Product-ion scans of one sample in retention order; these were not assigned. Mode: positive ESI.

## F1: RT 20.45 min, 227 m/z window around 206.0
53.039 6
55.055 22
57.070 6
59.050 7
62.982 21
78.999 27
79.059 7
83.093 9
91.060 7
95.054 12
98.988 14
100.116 100
101.118 7
107.051 17

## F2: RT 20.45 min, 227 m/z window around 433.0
55.055 68
57.070 19
82.073 10
83.093 23
98.988 30
100.116 62
107.051 100
111.044 11
149.060 44
163.112 12
167.071 33
182.154 12
210.149 17
419.352 24

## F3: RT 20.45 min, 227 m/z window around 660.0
57.070 41
73.047 47
91.063 29
100.116 100
107.050 71
149.060 30
167.070 37
182.154 47
210.149 32
355.070 50
419.352 32
551.504 48
553.460 71
554.463 27

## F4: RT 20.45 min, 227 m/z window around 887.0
71.086 16
81.077 28
83.093 21
91.063 25
95.090 35
97.105 16
109.101 25
128.954 38
164.931 54
167.056 19
184.074 34
198.975 100
249.158 28
299.062 19

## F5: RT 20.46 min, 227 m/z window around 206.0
55.055 19
57.070 6
59.050 7
62.982 24
67.054 6
78.999 30
79.059 7
83.093 10
91.060 7
95.054 12
98.988 13
100.116 100
101.118 7
107.051 17

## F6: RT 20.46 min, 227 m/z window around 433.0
55.055 67
57.070 18
82.073 8
83.093 20
98.988 26
100.116 57
107.051 100
111.044 9
149.060 46
163.112 11
167.071 33
182.154 12
210.149 16
419.352 25

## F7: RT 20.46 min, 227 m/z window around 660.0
57.070 39
73.047 53
91.063 34
100.116 100
107.051 77
149.060 34
167.071 40
182.154 50
210.149 34
355.070 56
419.352 35
551.504 45
553.460 77
554.463 28

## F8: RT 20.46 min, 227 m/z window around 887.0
71.086 17
73.047 18
81.077 30
83.093 22
91.063 25
95.090 39
109.101 26
128.954 43
164.931 59
167.056 20
184.074 39
198.975 100
249.158 28
299.062 19

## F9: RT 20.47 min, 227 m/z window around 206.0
53.039 5
55.055 19
59.049 6
62.982 21
78.999 26
79.059 6
83.093 8
91.060 6
95.054 12
98.988 13
100.116 100
101.118 6
107.051 18
181.086 5

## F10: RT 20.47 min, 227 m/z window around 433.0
55.055 52
57.070 19
83.093 16
98.988 25
100.116 50
107.050 100
111.044 8
149.060 45
163.112 12
167.071 31
182.154 10
210.149 13
419.352 25
420.356 7

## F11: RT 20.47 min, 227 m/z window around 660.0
57.070 39
73.047 62
91.063 39
100.116 100
107.051 93
149.060 35
167.070 50
182.154 51
210.149 34
355.070 65
419.352 43
551.504 45
553.460 87
554.463 33

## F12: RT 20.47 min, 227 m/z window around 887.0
71.086 17
81.077 31
83.093 23
91.063 27
95.090 38
97.105 18
109.101 26
128.954 46
164.931 51
167.056 20
184.074 39
198.975 100
249.158 29
299.062 19

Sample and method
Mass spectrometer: Q Exactive HF-X
Run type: blank
Method: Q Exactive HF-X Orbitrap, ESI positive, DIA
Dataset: MCOH LC-Orbitrap HRMS ESI+ POC Dataset
Repository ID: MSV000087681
